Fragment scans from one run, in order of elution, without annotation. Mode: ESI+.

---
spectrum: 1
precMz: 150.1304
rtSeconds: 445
mz_values: [120.0804, 134.0968, 135.1049, 136.1055, 148.1190, 150.1289]
intensity_values: [2, 12, 76, 9, 2, 100]

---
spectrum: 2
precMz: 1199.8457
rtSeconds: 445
mz_values: [537.3958, 538.3979, 539.3978, 685.4368, 686.4384, 687.4404]
intensity_values: [100, 37, 7, 51, 22, 5]

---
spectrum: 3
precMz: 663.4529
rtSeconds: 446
mz_values: [307.1098, 327.0802, 328.0825, 383.1422, 384.1453, 439.2033, 440.2045, 441.2081, 495.2650, 496.2696, 497.2674, 551.3273, 552.3329, 553.3298, 607.3898, 608.3942]
intensity_values: [2, 11, 2, 36, 8, 56, 18, 3, 100, 31, 6, 41, 17, 3, 12, 6]

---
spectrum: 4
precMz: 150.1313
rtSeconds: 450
mz_values: [120.0387, 134.0489, 135.0578, 136.0605]
intensity_values: [4, 15, 100, 12]

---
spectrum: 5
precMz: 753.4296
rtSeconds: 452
mz_values: [150.0984, 226.8791, 429.1250, 685.1933, 685.8807, 686.1984, 687.2052, 688.2033, 749.3199, 749.5930, 750.3423, 751.3202]
intensity_values: [4, 4, 5, 100, 3, 47, 14, 4, 6, 4, 8, 8]

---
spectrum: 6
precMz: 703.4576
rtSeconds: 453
mz_values: [150.0765, 158.9173, 226.8717, 245.0256, 258.0575, 322.0732, 350.0328, 351.0483, 361.0705, 362.1045, 368.0061, 389.1008, 418.7898, 439.0361, 462.1342, 479.0948, 481.1063, 495.0798, 552.1393, 591.1729, 592.1851, 593.1891, 645.1255, 661.4099, 663.2260, 685.1795, 701.2822]
intensity_values: [29, 26, 27, 21, 19, 18, 21, 22, 18, 14, 31, 26, 23, 31, 20, 31, 23, 20, 17, 100, 71, 27, 20, 21, 16, 18, 18]

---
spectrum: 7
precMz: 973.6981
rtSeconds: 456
mz_values: [259.0554, 261.0708, 287.0427, 289.0574, 305.0471, 351.0443, 447.0959, 448.1137, 507.0933, 559.2003, 560.1992, 577.1978, 578.2039, 619.1816, 633.2399, 689.3099, 690.3120, 691.3148, 746.3547, 747.3555, 749.3083, 801.4091, 802.4160, 803.4170, 857.4529, 858.4589, 859.4477, 861.4230, 862.4297, 911.5256, 913.5195, 914.5195, 915.5387, 969.5514, 970.5643, 971.5602]
intensity_values: [29, 21, 29, 13, 21, 56, 16, 19, 13, 13, 20, 44, 14, 17, 16, 54, 21, 15, 13, 19, 29, 63, 31, 28, 13, 23, 13, 40, 27, 18, 100, 50, 33, 17, 86, 98]

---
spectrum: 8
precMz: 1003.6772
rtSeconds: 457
mz_values: [267.0579, 269.0720, 285.0625, 296.0494, 303.0731, 305.0883, 313.0567, 331.0685, 337.0635, 338.0572, 349.0700, 359.0483, 360.0580, 377.0633, 378.0605, 379.0799, 395.0670, 603.2110, 659.2596, 660.2674, 716.3069, 771.3679, 772.3769, 828.4298, 831.3820, 832.3734, 883.4779, 884.4708, 891.3915, 940.5245, 941.5099, 943.4791, 944.4940, 945.4973, 1000.5305, 1001.5414]
intensity_values: [16, 10, 37, 10, 23, 10, 48, 28, 17, 11, 16, 36, 13, 100, 11, 10, 26, 12, 18, 10, 11, 19, 15, 11, 16, 10, 23, 12, 21, 14, 16, 62, 23, 17, 31, 25]

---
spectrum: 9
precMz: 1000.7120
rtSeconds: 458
mz_values: [239.0682, 285.0623, 303.0746, 313.0527, 331.0593, 333.0742, 337.0533, 342.1128, 349.0703, 359.0493, 377.0621, 378.0625, 395.0712, 434.1099, 451.1276, 477.2307, 547.1631, 642.2504, 659.2612, 685.3038, 715.3135, 716.3227, 771.3681, 772.3729, 828.4166, 829.4102, 831.3833, 832.3945, 883.4783, 888.4365, 940.5222, 941.5400, 942.5317, 943.4901, 944.4954, 998.5291]
intensity_values: [19, 22, 39, 25, 52, 19, 21, 28, 22, 54, 100, 17, 17, 22, 24, 25, 22, 24, 23, 19, 20, 43, 36, 21, 30, 17, 30, 16, 21, 26, 25, 18, 19, 77, 36, 23]

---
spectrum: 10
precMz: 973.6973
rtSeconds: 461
mz_values: [227.0388, 259.1937, 261.2068, 269.1866, 287.1991, 289.2169, 305.2164, 306.2272, 315.1986, 333.2151, 351.2395, 352.2430, 448.3616, 501.4983, 559.4907, 577.5083, 578.5125, 616.5770, 633.5928, 637.5469, 689.6761, 690.6826, 746.7506, 749.7182, 801.8409, 802.8471, 803.8380, 858.9227, 859.9261, 861.8966, 862.8953, 914.0142, 915.0167, 916.0194, 971.0918, 972.0848]
intensity_values: [15, 26, 32, 14, 36, 15, 49, 19, 16, 46, 66, 23, 22, 15, 25, 46, 29, 19, 17, 15, 60, 52, 14, 16, 75, 54, 15, 25, 18, 52, 20, 100, 66, 27, 67, 58]

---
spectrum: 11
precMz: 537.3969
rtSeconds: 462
mz_values: [227.2294, 535.6260]
intensity_values: [98, 100]

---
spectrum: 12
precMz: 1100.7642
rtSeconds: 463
mz_values: [150.1827, 324.3075, 334.3022, 340.3074, 352.3221, 358.3401, 362.3044, 368.3237, 380.3219, 386.3438, 398.3448, 408.3216, 409.3309, 414.3485, 426.3395, 432.3591, 454.3459, 472.3726, 696.6966, 754.7348, 866.8889, 867.9038, 868.9115, 927.9484, 928.9563, 929.9608, 979.0671, 981.0718, 990.0251, 991.0194, 1039.1075, 1040.0992, 1041.1107, 1042.1227, 1043.1416, 1099.1506]
intensity_values: [15, 9, 14, 14, 13, 9, 12, 12, 23, 18, 16, 14, 11, 13, 15, 12, 11, 15, 15, 15, 21, 10, 18, 8, 11, 15, 9, 10, 15, 9, 24, 27, 20, 23, 14, 100]

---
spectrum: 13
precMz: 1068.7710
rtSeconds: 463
mz_values: [150.1828, 212.1867, 245.1650, 308.2860, 336.2871, 344.3081, 354.2914, 382.3000, 383.3028, 400.3175, 401.3443, 446.3429, 448.3522, 501.4941, 542.4525, 560.4401, 629.6329, 654.5790, 672.6089, 728.7056, 735.6850, 766.7538, 784.7754, 785.7869, 844.8152, 847.8427, 848.8461, 896.9449, 897.9382, 956.9844, 957.9819, 961.0155, 1009.1088, 1010.1202, 1011.1090, 1014.0781]
intensity_values: [30, 15, 15, 15, 19, 17, 28, 16, 26, 28, 16, 32, 16, 15, 22, 27, 16, 19, 92, 26, 24, 26, 100, 24, 16, 31, 27, 76, 54, 32, 26, 20, 90, 53, 24, 22]

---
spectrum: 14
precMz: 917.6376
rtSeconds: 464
mz_values: [259.1918, 287.1953, 305.2227, 309.2098, 351.2303, 402.3378, 448.3377, 465.3447, 476.4580, 504.4237, 521.4185, 559.5082, 560.4952, 631.6501, 633.5859, 634.5950, 635.6166, 675.6179, 689.6837, 690.6745, 693.6231, 744.8568, 745.7608, 746.7623, 747.7737, 748.7545, 802.8409, 803.8287, 805.7973, 806.7949, 807.8040, 857.9218, 858.9234, 859.9426, 915.0043, 916.0123]
intensity_values: [12, 25, 32, 19, 28, 12, 18, 16, 11, 11, 12, 12, 13, 11, 29, 14, 10, 13, 10, 28, 10, 11, 33, 17, 13, 10, 28, 20, 53, 30, 16, 53, 32, 12, 100, 84]

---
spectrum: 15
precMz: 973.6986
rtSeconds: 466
mz_values: [150.1829, 241.1763, 259.1957, 261.2117, 269.1860, 271.2003, 277.2091, 287.1975, 305.2175, 323.2289, 333.2227, 334.2221, 351.2396, 352.2435, 407.3206, 445.4146, 501.4962, 577.5107, 634.5811, 635.5839, 689.6745, 690.6804, 746.7559, 801.8425, 802.8521, 803.8519, 857.9224, 858.9276, 861.8897, 862.8835, 914.0128, 915.0092, 916.0118, 970.0659, 971.0842, 972.0890]
intensity_values: [9, 10, 9, 13, 9, 11, 18, 16, 35, 9, 34, 10, 52, 10, 10, 9, 14, 39, 9, 11, 63, 17, 13, 61, 23, 14, 14, 17, 28, 9, 100, 56, 15, 13, 32, 45]

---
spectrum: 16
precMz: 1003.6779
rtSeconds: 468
mz_values: [255.1990, 267.2025, 273.2153, 285.2144, 287.2336, 291.2332, 293.2810, 301.2292, 303.2388, 304.2473, 313.2263, 315.2334, 319.2418, 331.2430, 337.2505, 344.3101, 359.2638, 377.2677, 378.2598, 392.3169, 395.2747, 396.2776, 547.4467, 603.5327, 659.6293, 662.6983, 829.8767, 883.9302, 889.9307, 940.0375, 941.0172, 942.0295, 944.0104, 945.0095, 1001.0880, 1002.0867]
intensity_values: [21, 11, 14, 27, 16, 10, 11, 14, 18, 11, 30, 16, 15, 45, 26, 11, 12, 100, 18, 12, 18, 12, 11, 11, 14, 10, 17, 13, 12, 13, 14, 10, 26, 10, 23, 22]

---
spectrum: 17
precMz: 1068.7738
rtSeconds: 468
mz_values: [122.1626, 308.2842, 326.3068, 339.2888, 345.3283, 354.3155, 355.2955, 400.3299, 401.3315, 445.4166, 446.3427, 501.4900, 560.4520, 628.6287, 654.6117, 655.6235, 672.6124, 673.6266, 679.6080, 717.6918, 718.6813, 728.7060, 735.6901, 774.1324, 774.2566, 784.7930, 785.8005, 896.9564, 897.9575, 956.9810, 958.0160, 960.0386, 1008.0628, 1009.1205, 1010.1490, 1011.1132]
intensity_values: [13, 20, 13, 16, 15, 16, 15, 26, 13, 15, 36, 14, 14, 17, 22, 14, 48, 15, 14, 15, 14, 18, 24, 15, 15, 75, 39, 33, 39, 35, 17, 44, 14, 100, 40, 24]

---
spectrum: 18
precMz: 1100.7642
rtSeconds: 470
mz_values: [150.1869, 151.1904, 274.2342, 294.2879, 340.3190, 352.3116, 353.3120, 368.3181, 375.2942, 382.3348, 386.3364, 387.2498, 404.3590, 405.2800, 414.3468, 426.3413, 432.3607, 472.3777, 486.4571, 696.7158, 808.8826, 816.8066, 866.9088, 868.9113, 869.9152, 921.0369, 929.9603, 979.0693, 981.0670, 989.0052, 1039.1051, 1040.1136, 1041.1287, 1042.1410, 1043.1356, 1099.1593]
intensity_values: [48, 24, 24, 20, 33, 23, 21, 32, 26, 25, 33, 19, 21, 23, 38, 48, 37, 42, 23, 37, 21, 21, 29, 30, 23, 23, 39, 34, 24, 20, 48, 25, 41, 46, 40, 100]

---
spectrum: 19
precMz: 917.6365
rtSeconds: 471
mz_values: [245.1725, 259.1948, 277.2135, 287.2066, 289.2173, 305.2192, 315.2090, 333.2250, 351.2419, 352.2474, 445.4227, 503.4133, 504.4153, 521.4341, 559.4939, 577.5131, 633.5994, 634.6023, 689.6799, 690.6897, 693.6427, 745.7681, 746.7726, 747.7851, 801.8430, 802.8436, 803.8511, 805.8102, 806.8052, 807.8229, 857.9318, 858.9413, 859.9482, 860.9601, 915.0182, 916.0192]
intensity_values: [9, 21, 9, 29, 10, 12, 10, 48, 56, 13, 12, 10, 9, 14, 9, 9, 40, 21, 14, 12, 13, 56, 36, 15, 15, 18, 11, 34, 15, 9, 100, 42, 17, 10, 24, 22]

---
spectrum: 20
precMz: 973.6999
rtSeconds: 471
mz_values: [241.1786, 259.1947, 261.2105, 269.1837, 277.2204, 287.2001, 288.2095, 289.2184, 305.2163, 315.2054, 333.2244, 334.2276, 351.2424, 352.2394, 448.3573, 501.5005, 559.5004, 577.5146, 578.5146, 615.5760, 634.5872, 689.6801, 690.6862, 746.7732, 801.8516, 802.8560, 803.8528, 858.9271, 861.8907, 862.8994, 912.0071, 914.0165, 915.0181, 916.0262, 971.0930, 972.0995]
intensity_values: [11, 24, 12, 17, 17, 35, 11, 14, 36, 12, 42, 13, 79, 23, 15, 20, 16, 34, 14, 11, 10, 70, 29, 12, 68, 46, 12, 12, 27, 16, 13, 100, 60, 19, 18, 48]

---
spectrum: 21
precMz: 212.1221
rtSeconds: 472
mz_values: [119.1047, 120.1079, 195.1645, 196.1726]
intensity_values: [97, 33, 100, 8]

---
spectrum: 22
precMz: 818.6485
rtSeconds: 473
mz_values: [150.1851, 207.2125, 235.2421, 278.2528, 280.2662, 281.2587, 288.2300, 306.2434, 308.2697, 324.2573, 326.2830, 392.4278, 393.4398, 436.4354, 438.4552, 439.4534, 483.3955, 521.4642, 548.5818, 549.6031, 550.6202, 551.6193, 593.5430, 595.5788, 633.6375, 660.7653, 662.7911, 663.7921, 680.5086, 705.7094, 706.7861, 707.7460, 708.7461, 813.9395, 815.9468, 816.9251]
intensity_values: [100, 17, 14, 12, 24, 21, 16, 16, 19, 13, 50, 39, 16, 16, 34, 25, 16, 14, 18, 11, 31, 32, 16, 50, 14, 14, 44, 27, 13, 25, 28, 71, 47, 11, 21, 21]

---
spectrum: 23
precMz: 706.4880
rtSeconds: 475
mz_values: [304.2671, 368.3911, 534.9308, 569.5853, 570.5840, 571.5732, 572.5771, 587.1531, 590.6188, 615.5120, 646.7673, 686.4147, 687.0607, 691.1444, 702.7361, 703.8111, 704.8051]
intensity_values: [5, 10, 9, 100, 38, 20, 7, 8, 8, 8, 5, 10, 13, 9, 9, 24, 10]

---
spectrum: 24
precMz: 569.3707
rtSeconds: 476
mz_values: [227.0365, 361.4232, 401.3271, 546.6321, 567.6577]
intensity_values: [100, 26, 34, 20, 34]

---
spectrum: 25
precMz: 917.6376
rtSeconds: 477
mz_values: [219.1813, 241.1801, 259.1949, 261.2058, 277.2152, 287.2047, 289.2116, 305.2145, 311.2276, 315.2055, 333.2232, 343.2834, 351.2362, 420.3635, 445.4203, 503.4089, 521.4330, 559.4881, 577.5125, 633.5959, 634.5999, 689.6760, 690.6757, 691.6739, 693.6451, 745.7664, 746.7744, 747.7872, 801.8440, 805.8065, 806.8204, 857.9301, 858.9388, 859.9380, 915.0237, 916.0104]
intensity_values: [12, 13, 24, 19, 9, 20, 14, 22, 15, 12, 59, 9, 79, 11, 11, 8, 23, 9, 12, 35, 16, 18, 9, 12, 12, 79, 25, 16, 15, 23, 10, 100, 66, 31, 19, 27]

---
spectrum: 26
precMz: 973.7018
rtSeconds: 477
mz_values: [244.1828, 259.1954, 260.2012, 261.2119, 287.2037, 305.2235, 315.2073, 323.2291, 333.2214, 351.2374, 352.2451, 369.2631, 389.3406, 445.4174, 448.3589, 465.3304, 501.5035, 559.4957, 560.4922, 577.5159, 578.5183, 616.5677, 671.6620, 689.6840, 690.6843, 691.6785, 801.8478, 802.8522, 803.8578, 861.8963, 862.8932, 914.0145, 915.0245, 916.0179, 971.0870, 972.0960]
intensity_values: [7, 20, 10, 17, 33, 30, 13, 9, 39, 57, 23, 9, 8, 19, 10, 9, 14, 13, 11, 33, 8, 8, 8, 56, 24, 9, 62, 36, 12, 25, 17, 100, 52, 16, 28, 39]

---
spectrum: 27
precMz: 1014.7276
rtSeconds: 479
mz_values: [257.2190, 275.2314, 285.2199, 296.2779, 303.2373, 312.2784, 314.2954, 321.2540, 331.2467, 342.2966, 349.2600, 350.2625, 367.2791, 370.3063, 388.3234, 406.3360, 558.5106, 616.5427, 670.6826, 671.6933, 728.7095, 782.8470, 783.8553, 840.8679, 841.8856, 842.8877, 896.0138, 902.9276, 953.0341, 954.0513, 955.0546, 956.0656, 957.0632, 958.0233, 959.0510, 1013.0885]
intensity_values: [23, 21, 33, 30, 34, 22, 36, 24, 24, 27, 47, 20, 25, 29, 19, 55, 22, 26, 40, 24, 35, 27, 24, 41, 25, 37, 23, 20, 45, 25, 55, 47, 28, 31, 27, 100]

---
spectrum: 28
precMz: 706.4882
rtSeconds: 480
mz_values: [227.0367, 295.0631, 363.0578, 431.0789, 466.9854, 551.5496, 569.5786, 570.5807, 571.5749, 657.9600, 663.7165, 665.7109, 686.3911, 687.0469, 702.7721, 703.2233, 703.7917, 704.2772, 704.8298]
intensity_values: [17, 10, 29, 14, 14, 11, 100, 46, 14, 17, 12, 10, 12, 20, 17, 10, 24, 19, 55]

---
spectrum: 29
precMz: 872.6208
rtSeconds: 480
mz_values: [212.2016, 533.1164, 612.0503, 738.2115, 789.9648, 813.8729, 869.0124, 869.9892, 870.9935]
intensity_values: [100, 12, 12, 12, 12, 10, 12, 28, 38]

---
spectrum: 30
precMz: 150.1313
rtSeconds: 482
mz_values: [120.1261, 134.1468, 135.1550, 136.1581]
intensity_values: [4, 17, 100, 9]

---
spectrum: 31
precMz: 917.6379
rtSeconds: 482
mz_values: [241.1716, 245.1776, 247.1894, 259.1935, 265.2066, 269.1826, 275.1957, 287.1980, 289.2106, 293.2745, 294.2953, 305.2159, 311.2295, 315.1999, 323.2339, 333.2204, 351.2367, 352.2484, 391.4206, 521.4278, 615.5746, 633.5931, 634.6031, 745.7654, 746.7605, 747.7737, 801.8457, 802.8572, 805.8058, 807.8204, 857.9259, 858.9349, 859.9360, 860.9373, 915.0042, 916.0215]
intensity_values: [17, 12, 14, 24, 14, 17, 15, 34, 14, 36, 13, 23, 27, 14, 12, 60, 74, 13, 15, 12, 15, 42, 21, 47, 20, 18, 13, 13, 18, 15, 100, 35, 31, 16, 22, 16]

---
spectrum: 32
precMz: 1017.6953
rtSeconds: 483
mz_values: [239.1917, 257.2123, 267.2029, 285.2220, 303.2358, 304.2420, 313.2236, 314.2964, 321.2474, 331.2384, 332.2917, 342.3046, 349.2586, 350.2581, 367.2773, 370.3024, 406.3334, 561.4659, 613.5966, 670.6694, 673.6482, 725.7608, 726.7637, 782.8430, 783.8357, 785.7999, 842.8860, 903.9277, 955.0531, 956.0634, 958.0169, 959.0266, 960.0285, 1014.0949, 1015.0940, 1016.1055]
intensity_values: [16, 28, 16, 42, 78, 16, 25, 15, 21, 39, 14, 18, 100, 15, 29, 17, 28, 17, 16, 35, 25, 15, 14, 30, 18, 15, 16, 19, 25, 26, 59, 42, 21, 27, 55, 80]

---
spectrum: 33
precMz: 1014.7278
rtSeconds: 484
mz_values: [267.2025, 285.2182, 296.2740, 303.2333, 314.2926, 331.2454, 342.2971, 349.2585, 360.3175, 367.2757, 370.3021, 388.3233, 406.3386, 558.5137, 670.6728, 671.6763, 728.7045, 782.8470, 783.8504, 785.8025, 840.8753, 841.8677, 842.8784, 845.8518, 895.0101, 896.0040, 897.9671, 904.9483, 905.8997, 953.0428, 954.0284, 955.0507, 956.0561, 958.0154, 959.0161, 1013.0835]
intensity_values: [35, 79, 28, 93, 42, 40, 36, 100, 43, 61, 34, 62, 51, 36, 52, 32, 34, 40, 33, 30, 35, 34, 44, 50, 28, 40, 39, 32, 29, 60, 32, 80, 54, 54, 50, 90]

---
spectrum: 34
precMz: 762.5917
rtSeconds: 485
mz_values: [150.1883, 152.1245, 181.1898, 216.2300, 260.2244, 262.2368, 270.2085, 278.2413, 288.2432, 306.2441, 336.3414, 352.2685, 362.3479, 382.3640, 418.4128, 419.4004, 426.3537, 428.4019, 432.4741, 436.4219, 449.4894, 464.4268, 474.4906, 492.5044, 494.5309, 495.5271, 538.5280, 604.6871, 606.6929, 607.6924, 650.7044, 651.7021, 758.8341, 759.8447, 760.3586, 760.8470]
intensity_values: [11, 12, 14, 16, 18, 26, 9, 14, 13, 27, 19, 13, 10, 31, 17, 10, 16, 13, 13, 12, 10, 11, 10, 24, 34, 11, 46, 13, 19, 20, 100, 39, 10, 30, 15, 28]

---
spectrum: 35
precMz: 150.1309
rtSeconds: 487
mz_values: [120.1247, 134.1450, 135.1549, 136.1567]
intensity_values: [2, 17, 100, 10]

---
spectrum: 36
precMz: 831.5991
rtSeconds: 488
mz_values: [150.1858, 175.1415, 227.0401, 265.1753, 305.3147, 333.3195, 421.3169, 422.3106, 463.4964, 477.3915, 487.4823, 488.4964, 495.3989, 496.3861, 533.4818, 534.4803, 546.5540, 549.6074, 551.4855, 552.4918, 589.5552, 607.5673, 608.5714, 609.5748, 645.6326, 646.6265, 663.6617, 685.6849, 717.7773, 719.7334, 720.7368, 721.7357, 722.7517, 775.8220, 827.9324, 829.9341]
intensity_values: [16, 6, 6, 8, 5, 4, 8, 11, 4, 10, 5, 6, 22, 5, 4, 4, 6, 4, 9, 5, 7, 49, 21, 7, 8, 4, 4, 9, 6, 100, 34, 14, 5, 9, 4, 8]

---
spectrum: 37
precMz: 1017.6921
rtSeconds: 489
mz_values: [221.1777, 257.2153, 267.2009, 275.2280, 285.2170, 296.2741, 303.2328, 304.2375, 313.2196, 314.2954, 321.2536, 331.2362, 332.2424, 342.3060, 349.2556, 350.2705, 360.3109, 367.2743, 388.3120, 406.3363, 613.6030, 670.6765, 782.8495, 783.8531, 785.8102, 842.8661, 845.8495, 896.0116, 903.9532, 955.0479, 956.0580, 958.0148, 959.0195, 1014.0934, 1015.0900, 1016.0959]
intensity_values: [11, 24, 12, 14, 22, 12, 56, 12, 16, 12, 10, 36, 14, 12, 100, 9, 10, 29, 16, 12, 12, 13, 16, 11, 12, 9, 13, 10, 10, 22, 24, 23, 25, 13, 60, 64]

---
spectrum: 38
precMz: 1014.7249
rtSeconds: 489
mz_values: [257.2092, 285.2189, 296.2716, 303.2333, 313.2217, 314.2930, 321.2542, 324.2797, 331.2374, 342.2969, 349.2559, 350.2630, 367.2787, 388.3105, 406.3352, 558.5069, 613.5879, 618.5379, 670.6753, 671.6696, 725.7549, 728.6968, 730.7105, 782.8383, 783.8469, 784.8414, 842.8817, 845.8469, 904.9304, 953.0244, 954.0372, 955.0443, 956.0552, 957.0792, 958.0162, 1013.0840]
intensity_values: [35, 40, 37, 60, 21, 32, 20, 26, 37, 28, 100, 18, 48, 20, 42, 27, 21, 17, 36, 19, 19, 17, 18, 43, 22, 23, 32, 19, 17, 17, 20, 61, 35, 21, 31, 56]

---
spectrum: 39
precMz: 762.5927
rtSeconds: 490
mz_values: [216.2171, 240.2501, 260.2288, 262.2393, 288.2327, 290.2541, 306.2433, 318.3289, 334.2557, 336.3350, 362.3330, 364.3540, 372.3174, 373.3345, 380.3435, 382.3619, 408.3427, 420.4214, 426.3730, 464.4391, 492.5179, 494.5266, 495.5355, 538.5317, 539.5395, 594.5928, 604.6736, 605.6672, 606.6868, 632.6857, 633.6973, 650.6981, 651.7012, 652.7086, 759.8560, 760.8569]
intensity_values: [12, 9, 16, 9, 22, 14, 14, 11, 10, 9, 18, 10, 12, 9, 34, 17, 19, 12, 23, 10, 17, 16, 9, 62, 16, 9, 23, 9, 11, 10, 9, 100, 51, 9, 14, 12]

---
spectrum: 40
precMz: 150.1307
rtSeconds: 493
mz_values: [120.1242, 134.1443, 135.1539, 136.1566]
intensity_values: [3, 17, 100, 11]

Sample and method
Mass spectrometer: micrOTOF-Q II
Run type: blank
Study: Tomato Plant 3D Swabs with controls
Accession: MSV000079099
